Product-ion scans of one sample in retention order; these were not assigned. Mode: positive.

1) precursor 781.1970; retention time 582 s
101.0597  14
115.0735  17
117.0915  22
184.0745  161
223.0652  73
225.0593  25
281.0511  40
282.0525  27
283.0497  14
285.0098  14
297.0846  14
298.0848  19
299.0627  45
300.0637  29
301.0596  16
341.0187  31
342.0154  16
355.0712  109
356.0722  80
357.0685  80
358.0655  19
359.0294  20
359.0648  18
360.0294  23
371.1020  57
372.1031  70
373.1012  54
374.1017  16
430.0897  36
431.0850  27
446.1243  21
447.1172  14
777.5493  15
777.5928  19
779.5427  24
781.1855  999

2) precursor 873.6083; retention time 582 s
81.0332  171
81.0715  82
87.0432  144
99.0797  70
101.0590  99
101.0979  121
117.0921  201
133.0870  82
159.1407  110
175.1344  514
184.0825  124
185.1152  131
186.1268  97
203.1290  137
206.1407  122
207.1304  116
214.1373  104
229.1459  70
233.1760  189
247.8318  70
258.1655  104
267.1758  73
291.2199  271
302.2079  131
319.2094  67
377.2552  74
387.2375  82
710.5250  69
735.4872  98
869.6310  105
870.6122  212
870.6675  103
871.6165  312
871.7053  191
872.0861  185
873.5991  999

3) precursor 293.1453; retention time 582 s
133.0149  55
149.0467  56
151.0480  40
167.0581  88
169.0438  38
176.9854  36
177.9891  45
178.9639  44
179.0729  53
191.0035  354
192.0017  63
193.0180  999
194.0193  149
195.0196  68
207.0338  337
209.0115  646
210.0121  103
211.0295  640
212.0289  170
225.0443  565
226.0426  95
227.0237  439
228.0227  94
229.0212  42
229.9965  35
237.1103  58
277.0242  35

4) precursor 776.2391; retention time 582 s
149.0464  61
167.0574  41
184.0747  233
207.0327  45
223.0648  258
224.0670  61
225.0459  52
267.0007  44
281.0518  189
282.0505  51
285.0122  68
297.0851  155
298.0853  46
299.0636  291
300.0660  65
301.0640  40
341.0197  155
342.0209  86
355.0714  999
356.0710  315
357.0692  199
359.0297  197
360.0313  70
371.1023  564
372.1014  144
373.0996  113
415.0387  42
429.0892  348
430.0873  134
431.0908  68
445.1194  156
446.1187  66
447.1192  57
503.1110  51
504.1049  44
774.5707  44

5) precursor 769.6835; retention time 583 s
89.0578  77
99.0829  53
115.0767  119
117.0936  142
166.0902  80
175.1334  179
179.0012  132
180.0011  70
184.0751  518
185.1170  51
186.1238  110
194.9952  128
200.1206  48
213.0084  108
215.1439  56
233.1731  93
244.1646  53
299.0583  57
355.0695  110
359.0288  53
417.2634  75
429.2826  52
431.2936  56
435.2809  60
437.2889  48
503.3167  88
519.3826  48
703.2373  91
704.2331  51
766.5375  119
767.1345  499
767.4826  101
767.5443  152
767.6591  67
768.1339  333
769.6749  999

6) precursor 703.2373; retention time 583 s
73.0469  11
143.1264  10
149.0463  6
161.1383  6
184.0742  48
223.0673  14
224.0647  9
225.0594  15
267.0018  6
267.0339  7
281.0518  11
283.0471  6
285.0070  6
293.1421  22
294.1437  18
295.1416  15
299.0680  6
300.0637  6
342.0192  6
343.0142  7
355.0700  29
356.0726  29
357.0697  34
358.0700  7
361.0273  9
371.1022  7
372.1039  6
373.1009  13
374.1033  6
425.1478  13
426.1506  12
427.1444  18
428.1470  7
431.0876  10
443.1784  9
703.2278  999

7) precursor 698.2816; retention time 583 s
73.0475  114
143.1273  131
149.0462  61
161.1368  107
223.0648  478
224.0650  96
225.0463  84
267.0010  105
267.0376  67
281.0524  170
285.0097  143
293.1431  621
294.1444  160
295.1422  62
297.0831  94
299.0631  197
300.0639  64
341.0186  133
355.0710  999
356.0712  300
357.0703  175
359.0301  167
367.1620  99
369.1427  107
371.1014  260
372.1033  67
373.0949  61
425.1487  547
426.1489  240
427.1462  114
429.0905  160
441.1805  241
442.1809  62
694.5309  123
695.5420  330
696.5374  206

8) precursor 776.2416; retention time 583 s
73.0477  50
147.0667  35
149.0450  44
184.0746  61
223.0650  281
224.0656  50
225.0465  42
267.0006  54
281.0525  234
282.0533  63
285.0117  86
297.0835  159
298.0837  47
299.0631  260
300.0617  69
301.0622  33
341.0192  188
342.0195  42
355.0708  999
356.0715  363
357.0692  206
358.0697  53
359.0294  189
360.0286  47
361.0278  39
371.1024  589
372.1034  236
373.0992  119
415.0376  47
429.0893  310
430.0899  143
431.0879  85
445.1201  196
446.1197  81
447.1180  56
503.1094  77

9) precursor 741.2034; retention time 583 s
73.0478  157
147.0665  288
149.0458  375
167.0567  130
207.0328  131
221.0849  312
222.0851  73
225.0441  190
239.0968  230
267.0022  57
281.0525  883
282.0533  244
283.0508  152
285.0091  87
299.0629  999
300.0627  272
301.0604  140
326.9687  90
341.0186  470
342.0189  161
343.0180  85
344.9767  113
355.0705  411
356.0712  138
357.0677  81
359.0289  495
360.0310  161
361.0266  102
415.0376  464
416.0381  185
417.0360  109
429.0895  278
430.0894  107
431.0885  60
503.1082  165
504.1077  79

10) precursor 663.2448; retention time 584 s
73.0478  401
115.0759  181
121.0145  208
133.0498  273
137.0088  287
143.1256  261
147.0685  177
149.0457  457
161.1378  415
194.9974  164
207.0681  176
221.0884  287
223.0630  375
239.0951  215
263.0951  226
264.2690  203
267.0017  226
267.0375  322
270.9947  204
281.0549  270
281.1076  209
283.0291  138
285.0089  283
286.0113  213
299.0621  172
355.0717  999
356.0721  295
357.0675  194
369.1419  151
400.9864  243
425.1472  774
426.1449  315
427.1426  234
495.2709  162
660.5209  151
661.5001  566

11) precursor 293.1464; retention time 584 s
92.9340  29
149.0429  66
167.0549  48
176.9895  89
191.0014  304
193.0182  999
194.0183  209
195.0137  149
207.0348  306
208.0352  136
209.0137  347
210.0151  76
211.0284  543
212.0246  50
213.0280  46
214.0249  31
225.0449  446
226.0425  96
227.0239  566
228.0220  80
229.0170  41

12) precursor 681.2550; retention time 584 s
73.0483  189
137.0095  287
143.1266  154
149.0458  90
153.0055  134
161.1369  151
171.0178  77
223.0656  359
225.0463  120
267.0006  139
281.0536  97
285.0121  166
293.1435  491
294.1439  82
299.0614  63
341.0199  187
343.0154  60
355.0710  999
356.0711  350
357.0691  184
359.0312  173
371.1022  312
372.1028  99
373.0975  87
389.2902  201
391.3044  77
407.3018  444
408.3040  83
425.1482  635
426.1527  231
427.1485  156
429.0913  94
441.1808  148
442.1807  97
667.5865  67
679.5474  110

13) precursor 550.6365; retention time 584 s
95.0867  8
97.1030  10
109.1030  15
121.1015  12
123.1165  9
125.0614  8
193.0178  30
193.0549  8
195.0172  12
203.1079  11
209.0134  12
211.0098  8
211.0365  19
215.0261  8
227.0236  12
229.0056  20
229.0400  9
231.0011  12
237.2191  20
264.2686  10
265.2740  8
266.2463  31
267.2451  11
296.2932  9
296.3352  10
298.3088  8
298.3498  17
299.3538  11
312.2464  8
355.0751  8
474.3960  10
535.4473  11
547.3715  12
547.4343  26
548.5755  14
550.6286  999

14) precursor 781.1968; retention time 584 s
73.0475  15
184.0753  19
223.0649  46
224.0649  22
225.0616  14
267.0005  15
281.0528  34
282.0545  20
283.0505  19
285.0116  16
297.0844  17
298.0847  12
299.0648  34
300.0648  24
301.0605  17
341.0187  25
342.0200  20
343.0186  17
355.0713  124
356.0723  99
357.0693  94
358.0706  25
359.0289  25
360.0292  21
361.0271  22
371.1024  54
372.1025  48
373.1007  40
374.0994  11
429.0908  27
430.0916  35
431.0862  32
432.0873  12
445.1211  13
447.1210  12
781.1866  999

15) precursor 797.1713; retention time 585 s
81.0328  50
87.0468  39
101.0606  91
108.0873  75
115.0758  94
117.0925  232
133.0869  67
146.0947  54
175.1354  161
177.1141  49
184.0749  999
186.1266  131
188.1096  38
215.1487  60
233.1760  74
255.1553  42
281.0516  42
299.0617  99
313.2094  40
341.0194  57
359.0239  45
379.2345  39
404.2746  46
416.0371  72
475.4022  44
489.3608  40
583.4221  52
639.4304  38
740.5067  38
779.6174  46
793.5522  70
794.5192  39
794.5930  62
794.7197  161
795.6091  144
797.1602  597

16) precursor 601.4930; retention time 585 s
164.9867  242
179.0015  846
180.0005  115
180.9827  177
193.0178  136
194.9965  519
197.0130  336
207.0342  151
211.0290  163
213.0075  229
214.9875  94
223.0634  232
225.0441  213
227.0220  112
229.0011  177
249.0795  181
253.0217  123
263.0977  129
267.0919  94
269.1497  126
281.1078  175
285.0481  108
293.1409  227
323.0996  170
337.1161  96
363.2199  512
364.2215  98
369.1362  105
425.1473  103
425.2039  141
439.2179  100
491.2926  94
598.3918  94
598.4849  145
599.4602  369
601.4849  999

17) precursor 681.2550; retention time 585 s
73.0475  219
137.0099  368
143.1264  176
153.0046  201
161.1360  173
171.0140  162
223.0647  267
224.0659  81
267.0016  134
281.0506  99
285.0113  167
293.1440  297
294.1433  105
299.0632  110
341.0203  158
355.0708  999
356.0734  337
357.0691  185
358.0682  73
359.0311  179
371.1028  217
372.1049  120
389.2920  374
390.2918  91
407.3021  784
408.3031  191
425.1494  527
426.1488  221
427.1471  134
429.0888  94
441.1791  191
442.1809  90
667.5847  110
679.3858  104
679.4745  85
679.5467  228

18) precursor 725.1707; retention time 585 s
117.0927  95
133.0871  56
157.1236  40
175.1354  92
184.0717  96
185.1136  46
186.1261  45
202.1242  42
221.0844  85
233.1751  143
281.0522  255
292.2197  44
293.1678  47
299.0622  232
300.0577  66
341.0221  39
355.0702  120
359.0345  93
407.3017  43
415.0385  46
426.1531  43
429.0867  170
430.0848  50
503.1101  171
504.1076  117
505.1028  58
686.4431  48
709.5898  41
721.4877  289
721.5516  97
722.2007  77
722.4822  290
722.5658  119
723.3924  75
723.4954  999
723.5867  683

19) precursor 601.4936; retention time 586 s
164.9875  126
179.0018  723
180.0014  104
180.9799  179
193.0175  112
194.9968  388
195.9973  84
196.9757  106
197.0122  178
210.9909  126
213.0074  177
214.9871  84
223.0622  122
229.0022  174
249.0841  93
253.0230  97
254.9986  102
263.0958  139
267.0386  97
267.0904  118
269.1511  82
281.1073  89
283.0863  85
293.1387  147
294.1431  83
323.0969  82
339.0907  130
363.2203  327
407.1884  131
425.1469  89
425.2057  91
509.2967  105
598.4651  91
598.5260  87
599.4592  514
601.4854  999

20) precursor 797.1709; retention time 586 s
69.0711  39
81.0351  37
87.0433  34
89.0565  33
108.0863  62
117.0920  112
133.0861  60
137.1053  50
175.1354  80
184.0739  999
185.0738  66
185.1183  38
186.1199  42
214.1364  33
225.0398  49
233.1788  94
244.1680  36
272.1838  35
299.0623  41
319.2298  39
355.0667  42
359.0206  44
445.2752  36
457.3901  33
793.1928  35
793.5209  48
793.5751  89
794.1924  37
794.5216  51
794.5851  65
794.7173  75
795.2077  39
795.5409  85
795.6003  90

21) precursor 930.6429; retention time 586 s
81.0318  33
99.0830  38
101.0976  62
117.0932  65
157.1066  40
175.1355  101
186.1293  30
215.1482  53
233.1724  50
273.1901  51
291.2214  35
294.1960  36
302.2162  33
331.2290  29
373.0834  36
433.3038  41
434.2985  32
445.1172  34
601.4843  999
602.4890  503
603.4860  278
677.4864  30
769.6736  575
770.6805  288
771.6765  198
772.6685  35
846.6759  55
913.7717  343
914.7778  200
915.7615  190
916.7553  39
917.7593  37
926.5802  30
927.5842  38
927.6747  58
928.6443  68

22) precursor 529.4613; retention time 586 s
118.9960  45
121.0139  404
123.0452  54
137.0092  291
153.0057  179
153.0512  47
155.0212  53
171.0162  140
172.0171  67
177.1131  65
179.0030  126
193.0177  53
194.9970  92
197.0104  44
205.1089  119
211.0305  94
223.1179  159
225.0433  52
241.1095  48
252.2774  63
253.2725  48
265.1774  95
289.2641  45
290.2489  79
294.1036  45
302.2143  64
303.2305  78
371.2786  51
407.3080  75
441.3168  100
508.4220  119
512.3829  50
526.4276  114
526.5353  86
527.4209  365
529.4612  999

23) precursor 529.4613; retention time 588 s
69.0443  80
81.0696  103
95.0863  112
121.0142  353
122.0156  262
123.0453  81
137.0093  340
153.0057  390
157.0369  65
179.0034  336
181.0867  85
193.0565  82
194.9975  95
197.0783  77
210.9926  90
213.0050  204
229.0032  90
239.1138  86
252.2689  120
256.1277  68
266.1816  83
266.2836  132
270.2819  201
290.2497  102
295.2698  105
303.2299  115
431.2910  73
457.3907  70
508.4160  75
509.4276  93
510.4156  94
511.4028  85
526.4270  233
527.4391  511
527.5219  99
529.4601  999

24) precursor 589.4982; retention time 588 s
87.0456  36
97.0647  44
109.1039  40
111.1175  82
117.0870  52
123.0818  42
123.1173  37
137.0088  45
137.0579  43
163.1512  42
178.1306  37
184.0764  66
238.9667  77
252.9853  69
255.0021  58
281.3051  57
291.2306  50
293.1365  43
295.2686  82
307.2307  58
317.2119  49
323.1001  55
336.2365  45
341.1116  36
347.2663  174
348.2708  118
407.1932  39
461.3294  37
529.4633  63
586.3854  68
586.4883  169
586.5410  75
586.5925  39
587.3798  148
587.4973  663
589.4921  999

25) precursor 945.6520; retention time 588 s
457.3891  331
458.3913  74
475.4006  999
476.4017  222
477.4021  25
601.4861  180
602.4888  64
769.6710  147
770.6730  69
913.7701  62
914.7711  40

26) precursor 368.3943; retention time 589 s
69.0699  83
73.0481  61
83.0858  44
84.0863  16
85.1002  15
86.0630  25
88.0760  198
93.0707  36
95.0870  19
97.0655  24
97.1008  75
100.0775  20
102.0931  152
109.1006  17
114.0895  26
116.1073  52
117.1109  26
123.0425  25
123.0805  19
130.1273  16
135.1163  33
162.0972  19
209.0871  15
228.2362  20
237.1130  23
242.2481  16
251.2346  16
256.2662  21
267.0004  58
268.9761  19
270.2762  23
282.0520  16
284.2970  17
285.0127  41
324.3289  27
368.3890  999

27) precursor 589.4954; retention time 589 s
69.0433  44
73.0465  37
104.1082  42
124.0828  46
194.9948  37
197.0827  43
235.2045  36
238.9694  62
240.0063  56
255.1762  60
262.2536  47
274.9929  36
281.0627  36
291.1983  35
291.2377  60
293.1438  37
293.2484  52
295.2566  54
303.2331  42
310.3098  35
323.0985  51
339.0946  77
341.1053  41
347.2693  181
348.2488  36
349.2786  40
457.4000  37
491.2887  49
529.4537  77
532.4716  37
586.3884  46
586.4933  251
587.3245  42
587.3965  130
587.5014  668
589.4926  999

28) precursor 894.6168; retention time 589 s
81.0312  378
87.0468  190
101.0975  262
115.0767  264
117.0923  727
157.1224  190
175.1344  999
185.1189  234
186.1261  575
204.1530  372
206.1451  341
215.1502  560
231.1627  359
233.1757  673
234.1812  352
244.1662  667
273.1965  370
275.1909  187
287.1839  267
291.2193  370
302.2054  267
313.1998  187
331.2381  195
363.7643  211
385.2471  195
407.2960  280
429.2749  280
447.3055  329
465.3499  305
563.3727  208
592.4145  252
890.6535  182
891.5905  359
891.6605  326
892.5624  403
892.6290  388

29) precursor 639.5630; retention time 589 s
101.0624  115
115.0783  127
121.0159  269
137.0096  999
138.0070  96
153.0044  677
155.0203  159
163.0713  105
171.0164  180
177.0424  105
179.0018  386
180.0038  98
184.0737  208
194.9980  206
213.0055  133
229.0010  156
263.0948  455
264.2656  121
281.1059  346
283.2631  181
294.2447  107
297.1029  104
310.2143  93
311.2938  234
355.2792  98
371.2803  159
372.2868  99
389.2939  337
391.2997  117
399.2872  98
407.3014  353
408.3129  94
601.4906  291
623.5607  95
627.3913  109
637.4636  511

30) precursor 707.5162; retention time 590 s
69.0448  18
81.0304  14
87.0436  8
101.0603  8
115.0772  8
117.0909  21
137.0088  15
157.1250  7
171.0158  6
175.1327  17
184.0742  73
185.0792  9
379.3133  13
389.2917  7
407.3002  12
457.3264  9
498.3767  6
652.5216  7
691.5070  24
691.5964  8
692.6024  8
704.2286  94
704.5803  21
705.2242  85
705.4917  87
705.5717  16
705.8101  18
707.5071  999

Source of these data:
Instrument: maXis
Study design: Stool and serum metabolomes of patients with inflammatory bowel disease (Crohn's disease, ulcerative colitis) and healthy controls were profiled by untargeted LC-MS/MS. The design compares disease groups and sample types to find molecular signatures of Crohn's disease location and severity.
Sample: run type: blank
Data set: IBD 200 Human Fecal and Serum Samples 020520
